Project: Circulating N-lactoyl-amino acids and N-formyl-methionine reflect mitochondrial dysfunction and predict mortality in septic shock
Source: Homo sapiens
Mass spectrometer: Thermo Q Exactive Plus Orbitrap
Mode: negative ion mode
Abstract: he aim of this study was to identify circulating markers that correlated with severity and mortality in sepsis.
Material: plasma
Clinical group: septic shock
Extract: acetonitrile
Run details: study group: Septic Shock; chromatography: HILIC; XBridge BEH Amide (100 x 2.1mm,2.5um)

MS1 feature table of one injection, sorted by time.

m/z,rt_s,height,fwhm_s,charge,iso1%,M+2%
194.906,237,7.9e4,11,-,-,-
185.046,237,7.4e4,10,-,-,-
425.182,237,6.6e4,5,-,-,-
254.016,237,6.3e4,8,-,-,-
143.035,238,7.8e5,5,-,-,-
160.062,238,5.9e5,6,-,-,-
110.976,238,3.0e5,4,-,-,-
80.965,238,2.6e5,6,-,-,-
279.099,238,2.5e5,5,-,-,-
141.056,238,2.3e5,6,-,-,-
112.023,238,2.0e5,6,-,-,-
156.013,238,1.9e5,10,-,-,-
181.124,238,1.4e5,6,-,-,-
383.047,238,1.3e5,14,-,-,-
441.213,238,1.2e5,5,-,-,-
228.028,238,7.8e4,5,-,-,-
197.013,238,7.6e4,6,-,-,-
260.024,238,7.3e4,5,-,-,-
178.018,240,3.4e5,6,-,-,-
279.023,240,2.8e5,6,-,-,-
116.018,240,1.6e5,6,-,-,-
163.025,240,1.2e5,11,-,-,-
685.928,240,1.1e5,6,-,-,-
309.056,240,7.7e4,5,-,-,-
496.219,240,7.6e4,5,-,-,-
520.140,241,1.4e6,6,1,25,-
282.990,241,7.6e5,7,1,11,-
223.098,241,7.0e5,9,1,13,-
252.979,241,2.9e5,5,-,-,-
307.991,241,2.6e5,6,-,-,-
151.040,241,1.7e5,7,-,-,-
319.991,241,1.6e5,5,-,-,-
195.041,241,1.1e5,5,-,-,-
159.066,241,1.0e5,5,-,-,-
127.001,241,1.0e5,14,-,-,-
373.114,241,8.6e4,6,-,-,-
298.963,241,7.5e4,5,-,-,-
393.050,242,7.4e5,6,-,-,-
209.013,242,3.4e5,5,-,-,-
384.126,242,2.3e5,7,-,-,-
228.065,242,1.8e5,5,-,-,-
386.123,242,1.5e5,5,-,-,-
307.104,242,1.1e5,5,-,-,-
315.042,242,8.5e4,12,-,-,-
539.250,243,1.3e6,5,1,30,-
155.010,243,1.3e6,5,-,-,-
111.020,243,1.0e6,5,-,-,-
147.030,243,8.5e5,15,-,-,-
227.104,243,6.9e5,5,-,-,-
391.034,243,5.2e5,5,-,-,-
149.046,243,4.9e5,5,-,-,-
367.105,243,4.0e5,4,-,-,-
379.069,243,3.7e5,7,-,-,-
175.098,243,3.4e5,5,-,-,-
338.088,243,3.3e5,5,-,-,-
478.114,243,3.3e5,5,-,-,-
259.013,243,1.9e5,10,-,-,-
162.023,243,1.7e5,10,-,-,-
378.242,243,1.1e5,12,-,-,-
177.077,243,1.0e5,5,-,-,-
192.088,243,9.7e4,9,-,-,-
465.138,243,9.7e4,5,-,-,-
370.999,244,3.0e5,7,-,-,-
220.976,244,2.9e5,7,-,-,-
289.037,246,1.1e6,6,-,-,-
101.061,246,1.1e6,21,-,-,-
350.001,246,1.0e6,5,-,-,-
292.048,246,6.2e5,6,-,-,-
283.119,246,6.1e5,6,-,-,-
174.037,246,5.1e5,10,-,-,-
363.166,246,4.1e5,6,-,-,-
150.056,246,2.9e5,8,-,-,-
286.074,246,2.4e5,7,-,-,-
341.124,246,2.3e5,5,-,-,-
288.041,246,2.0e5,7,-,-,-
233.067,246,1.5e5,10,-,-,-
280.084,247,1.7e6,7,1,8,-
201.038,247,1.4e6,7,-,-,-
295.985,247,1.4e6,6,-,-,-
174.077,247,1.0e6,6,-,-,-
71.014,247,9.3e5,9,-,-,-
147.045,247,9.1e5,7,1,17,-
269.088,247,9.1e5,6,-,-,-
185.076,247,7.8e5,6,-,-,-
171.027,247,7.8e5,10,-,-,-
343.067,247,7.4e5,6,-,-,-
276.077,247,6.8e5,7,1,17,51
272.098,247,6.4e5,6,-,-,-
74.024,247,5.7e5,6,-,-,-
115.020,247,5.6e5,9,-,-,-
207.058,247,5.1e5,8,-,-,-
279.087,247,4.2e5,12,-,-,-
118.031,247,4.0e5,8,-,-,-
285.061,247,3.6e5,5,-,-,-
156.067,247,2.1e5,9,-,-,-
307.140,247,1.6e5,6,-,-,-
789.862,247,1.5e5,8,-,-,-
114.024,247,1.5e5,8,-,-,-
117.034,247,1.3e5,8,-,-,-
199.038,247,1.2e5,8,-,-,-
231.068,247,1.1e5,9,-,-,-
195.066,247,1.1e5,6,-,-,-
72.009,247,1.0e5,25,-,-,-
217.012,247,7.6e4,7,-,-,-
90.019,248,1.3e6,7,-,-,-
221.012,248,8.1e5,6,-,-,-
224.022,248,7.9e5,7,-,-,-
93.039,248,6.2e5,7,-,-,-
773.943,248,5.4e5,6,-,-,-
945.925,248,5.4e5,3,-,-,-
223.082,248,5.2e5,8,-,-,-
275.114,248,5.1e5,5,-,-,-
176.002,248,3.7e5,5,-,-,-
89.485,248,3.6e5,7,-,-,-
88.568,248,3.2e5,7,-,-,-
227.032,248,3.1e5,5,-,-,-
92.518,248,2.6e5,7,-,-,-
340.067,248,2.5e5,6,-,-,-
91.555,248,2.4e5,7,-,-,-
291.018,248,2.1e5,5,-,-,-
196.048,248,2.1e5,9,-,-,-
165.069,248,1.9e5,6,-,-,-
283.030,248,1.7e5,9,-,-,-
328.152,249,1.6e6,5,-,-,-
203.071,249,1.1e6,6,-,-,-
964.016,249,8.2e5,3,-,-,-
193.071,249,7.1e5,5,-,-,-
743.932,249,7.0e5,8,1,23,-
207.078,249,6.7e5,8,-,-,-
215.054,249,4.2e5,5,-,-,-
196.082,249,3.8e5,5,-,-,-
356.099,249,3.8e5,8,-,-,-
776.953,249,3.3e5,6,-,-,-
89.484,249,3.3e5,6,-,-,-
182.028,249,3.1e5,6,-,-,-
218.064,249,2.9e5,5,-,-,-
202.068,249,2.7e5,5,-,-,-
199.098,249,2.2e5,5,-,-,-
236.971,249,1.6e5,7,-,-,-
146.061,249,1.5e5,8,-,-,-
315.075,249,1.4e5,8,-,-,-
362.182,249,1.3e5,10,-,-,-
76.023,249,1.3e5,6,-,-,-
781.812,249,1.1e5,6,-,-,-
117.056,250,9.0e5,7,-,-,-
215.073,250,7.6e5,5,-,-,-
185.043,250,4.6e5,6,-,-,-
160.040,250,4.4e5,7,-,-,-
364.128,250,4.3e5,5,-,-,-
627.375,250,2.5e5,6,-,-,-
286.003,250,1.6e5,5,-,-,-
212.039,250,1.6e5,5,-,-,-
746.908,250,1.4e5,5,-,-,-
144.045,250,1.4e5,10,-,-,-
216.993,250,9.9e4,5,-,-,-
313.057,251,7.3e5,6,-,-,-
589.303,251,1.7e5,7,-,-,-
231.992,251,1.3e5,8,-,-,-
228.000,251,1.0e5,5,-,-,-
112.052,253,1.1e6,77,-,-,-
285.146,253,4.0e5,8,-,-,-
270.008,253,3.5e5,5,-,-,-
280.071,253,2.7e5,5,-,-,-
157.087,253,2.4e5,7,-,-,-
202.072,253,1.6e5,8,-,-,-
727.861,253,1.6e5,5,-,-,-
362.161,253,1.2e5,12,-,-,-
345.156,253,9.7e4,8,-,-,-
243.018,253,7.5e4,5,-,-,-
131.071,254,7.3e5,7,-,-,-
249.062,254,5.0e5,6,-,-,-
86.206,254,3.8e5,5,-,-,-
220.976,254,3.1e5,8,-,-,-
221.006,254,2.4e5,7,-,-,-
218.049,254,1.9e5,7,-,-,-
967.873,254,1.6e5,10,-,-,-
270.044,254,1.4e5,7,-,-,-
441.177,254,1.4e5,7,-,-,-
159.077,255,8.8e5,5,-,-,-
935.933,255,8.3e5,3,-,-,-
190.072,255,8.1e5,5,-,-,-
223.098,255,8.1e5,6,-,-,-
186.077,255,7.5e5,6,-,-,-
99.009,255,5.5e5,6,-,-,-
173.057,255,4.9e5,5,-,-,-
174.017,255,4.0e5,5,-,-,-
188.129,255,3.8e5,6,-,-,-
233.085,255,3.2e5,3,-,-,-
158.082,255,3.1e5,7,-,-,-
131.084,255,2.7e5,6,-,-,-
229.144,255,2.3e5,7,-,-,-
269.055,255,1.4e5,10,-,-,-
441.214,255,1.3e5,5,-,-,-
227.023,255,1.2e5,8,-,-,-
309.101,255,9.1e4,9,-,-,-
178.051,255,8.4e4,33,-,-,-
73.030,256,1.1e6,6,-,-,-
940.926,256,6.7e5,6,1,32,-
860.866,256,5.9e5,9,1,31,-
182.049,256,4.8e5,6,-,-,-
161.082,256,4.4e5,5,-,-,-
251.129,256,3.9e5,8,-,-,-
216.124,256,3.2e5,8,-,-,-
151.061,256,3.1e5,7,-,-,-
253.072,256,3.1e5,10,-,-,-
302.055,256,2.7e5,6,-,-,-
384.178,256,2.1e5,5,-,-,-
96.546,256,1.7e5,5,-,-,-
443.229,256,1.7e5,8,-,-,-
241.145,256,1.7e5,13,-,-,-
192.088,256,1.4e5,6,-,-,-
90.426,256,1.3e5,8,-,-,-
97.768,256,1.3e5,5,-,-,-
96.211,256,1.1e5,7,-,-,-
179.108,256,1.1e5,7,-,-,-
287.150,256,1.0e5,16,-,-,-
358.078,256,7.4e4,8,-,-,-
135.068,257,1.6e6,6,-,-,-
369.050,257,1.4e6,6,1,20,29
269.140,257,1.2e6,12,1,20,-
116.035,257,1.1e6,6,-,-,-
821.853,257,1.1e6,7,1,21,-
92.876,257,7.8e5,9,-,-,-
92.989,257,7.8e5,7,-,-,-
911.922,257,5.6e5,5,-,-,-
90.428,257,5.4e5,7,-,-,-
86.431,257,4.4e5,5,-,-,-
776.346,257,4.2e5,7,-,-,-
219.087,257,3.2e5,6,-,-,-
96.212,257,3.1e5,5,-,-,-
892.888,257,3.1e5,5,-,-,-
233.078,257,3.0e5,6,-,-,-
453.107,257,2.7e5,8,-,-,-
91.051,257,2.6e5,8,-,-,-
143.046,257,2.5e5,8,-,-,-
764.186,257,2.4e5,5,-,-,-
93.096,257,2.3e5,8,-,-,-
858.856,257,2.1e5,10,-,-,-
293.176,257,1.7e5,14,-,-,-
208.969,257,1.5e5,7,-,-,-
93.097,258,1.0e6,8,-,-,-
879.866,258,9.2e5,8,-,-,-
193.964,258,7.5e5,7,-,-,-
311.078,258,3.2e5,6,-,-,-
896.895,258,2.4e5,9,-,-,-
90.986,258,1.3e5,8,-,-,-
403.161,258,1.0e5,14,-,-,-
153.031,259,1.4e6,7,-,-,-
350.088,259,6.6e5,6,-,-,-
326.074,259,3.6e5,6,-,-,-
244.059,259,2.6e5,5,-,-,-
90.204,259,2.5e5,7,-,-,-
329.088,259,2.5e5,7,-,-,-
271.155,259,2.5e5,9,-,-,-
90.317,259,2.0e5,5,-,-,-
93.209,259,1.7e5,8,-,-,-
159.030,259,1.3e5,7,-,-,-
417.152,259,1.2e5,8,-,-,-
194.215,259,1.0e5,8,-,-,-
193.035,259,9.3e4,12,-,-,-
304.122,261,1.3e6,9,1,16,-
253.108,261,1.2e6,6,1,13,-
173.082,261,7.0e5,6,-,-,-
857.851,261,6.0e5,12,-,-,-
534.167,261,5.5e5,7,-,-,-
239.129,261,4.1e5,7,-,-,-
196.043,261,3.2e5,6,-,-,-
476.099,261,2.7e5,9,-,-,-
283.264,261,2.5e5,14,-,-,-
264.091,261,2.0e5,12,-,-,-
323.135,261,1.9e5,7,-,-,-
992.942,261,1.4e5,5,-,-,-
143.108,261,1.1e5,40,-,-,-
197.082,261,1.1e5,8,-,-,-
375.130,261,8.7e4,9,-,-,-
166.984,261,8.2e4,8,-,-,-
417.213,262,1.3e6,10,1,28,-
959.870,262,8.2e5,7,-,-,-
312.109,262,6.2e5,5,1,23,-
527.213,262,5.1e5,6,-,-,-
235.003,262,5.1e5,6,-,-,-
233.059,262,3.0e5,7,-,-,-
348.103,262,2.9e5,8,-,-,-
119.017,262,2.9e5,40,-,-,-
140.010,262,2.3e5,6,-,-,-
94.981,262,2.1e5,16,-,-,-
198.059,262,2.1e5,5,-,-,-
165.077,262,2.0e5,8,-,-,-
139.026,262,1.7e5,6,-,-,-
200.104,262,1.6e5,10,-,-,-
263.077,262,1.5e5,5,-,-,-
281.103,262,1.5e5,9,-,-,-
91.031,262,1.5e5,8,-,-,-
270.125,262,1.4e5,6,-,-,-
377.145,262,1.4e5,16,-,-,-
171.066,262,1.4e5,9,-,-,-
215.092,262,1.4e5,5,-,-,-
233.030,262,1.3e5,19,-,-,-
235.056,262,1.2e5,6,-,-,-
97.005,262,1.2e5,7,-,-,-
159.066,262,1.2e5,6,-,-,-
281.249,262,1.1e5,14,-,-,-
154.062,263,1.2e6,7,-,-,-
539.250,263,1.1e6,10,1,25,-
131.035,263,7.6e5,21,-,-,-
87.045,263,7.5e5,21,-,-,-
378.177,263,4.8e5,7,-,-,-
184.073,263,4.3e5,5,-,-,-
217.108,263,4.1e5,7,-,-,-
244.083,263,3.8e5,5,-,-,-
420.097,263,3.1e5,5,-,-,-
207.087,263,2.9e5,5,-,-,-
134.061,263,2.9e5,5,-,-,-
439.136,263,2.8e5,7,-,-,-
280.070,263,2.6e5,7,-,-,-
203.093,263,2.6e5,9,-,-,-
168.067,263,2.1e5,7,-,-,-
157.062,263,1.9e5,5,-,-,-
370.078,263,1.8e5,8,-,-,-
180.034,263,1.5e5,6,-,-,-
289.166,263,1.0e5,10,-,-,-
96.021,263,1.0e5,7,-,-,-
293.088,263,9.8e4,6,-,-,-
415.198,264,1.4e6,5,1,19,-
895.892,264,9.9e5,10,-,-,-
429.177,264,8.9e5,7,1,21,30
144.030,264,7.2e5,5,-,-,-
269.035,264,6.2e5,7,-,-,-
271.033,264,4.2e5,7,-,-,-
613.360,264,4.0e5,6,1,36,-
72.993,264,3.3e5,7,-,-,-
197.057,264,3.2e5,5,-,-,-
381.120,264,3.1e5,6,-,-,-
430.147,264,2.6e5,6,-,-,-
300.039,264,2.3e5,5,-,-,-
270.135,264,2.3e5,6,-,-,-
237.113,264,2.0e5,5,-,-,-
181.123,264,2.0e5,7,-,-,-
187.074,264,1.8e5,7,-,-,-
231.099,264,1.7e5,5,-,-,-
366.141,264,1.7e5,5,-,-,-
187.098,264,1.5e5,10,-,-,-
767.351,264,1.5e5,6,1,60,-
304.067,264,1.5e5,7,-,-,-
185.057,264,1.3e5,5,-,-,-
306.119,264,1.3e5,9,-,-,-
140.035,264,1.1e5,10,-,-,-
357.083,264,1.0e5,8,-,-,-
195.033,264,9.8e4,17,-,-,-
220.887,264,7.8e4,22,-,-,-
112.999,264,7.8e4,19,-,-,-
914.877,265,1.4e6,5,1,22,-
138.023,265,1.1e6,5,-,-,-
261.029,265,8.3e5,5,-,-,-
127.040,265,7.3e5,5,-,-,-
463.122,265,3.3e5,6,-,-,-
233.103,265,3.2e5,6,-,-,-
328.104,265,2.8e5,8,-,-,-
286.039,265,2.8e5,7,-,-,-
381.014,265,2.5e5,3,-,-,-
301.057,265,2.3e5,8,-,-,-
177.077,265,2.0e5,7,-,-,-
205.072,265,1.9e5,8,-,-,-
187.061,265,1.8e5,8,-,-,-
180.981,265,1.7e5,5,-,-,-
335.045,265,1.6e5,5,-,-,-
203.056,265,1.4e5,7,-,-,-
903.761,265,1.4e5,8,-,-,-
318.102,265,1.3e5,7,-,-,-
99.045,265,1.2e5,6,-,-,-
140.072,265,1.0e5,7,-,-,-
345.155,265,1.0e5,9,-,-,-
405.177,265,1.0e5,12,-,-,-
191.093,265,9.5e4,19,-,-,-
141.031,265,8.8e4,7,-,-,-
289.070,265,8.0e4,5,-,-,-
362.161,265,7.2e4,5,-,-,-
155.108,266,7.9e5,5,-,-,-
196.062,266,7.9e5,5,1,11,-
267.124,266,5.8e5,6,-,-,-
156.067,266,5.2e5,6,-,-,-
288.091,266,4.7e5,8,-,-,-
143.071,266,4.0e5,6,-,-,-
174.077,266,3.9e5,6,-,-,-
175.098,266,3.5e5,6,-,-,-
242.061,266,3.0e5,5,-,-,-
423.059,266,2.9e5,6,-,-,-
211.072,266,2.9e5,6,-,-,-
186.086,266,2.1e5,5,-,-,-
115.076,266,1.1e5,50,-,-,-
99.020,266,1.0e5,40,-,-,-
401.145,266,9.2e4,7,-,-,-
255.124,266,9.0e4,7,-,-,-
223.098,268,7.1e5,7,-,-,-
243.018,268,6.3e5,7,-,-,-
213.088,268,5.7e5,5,-,-,-
188.093,268,5.6e5,6,-,-,-
483.151,268,4.8e5,5,1,23,-
378.104,268,4.7e5,9,1,14,-
234.019,268,4.6e5,7,-,-,-
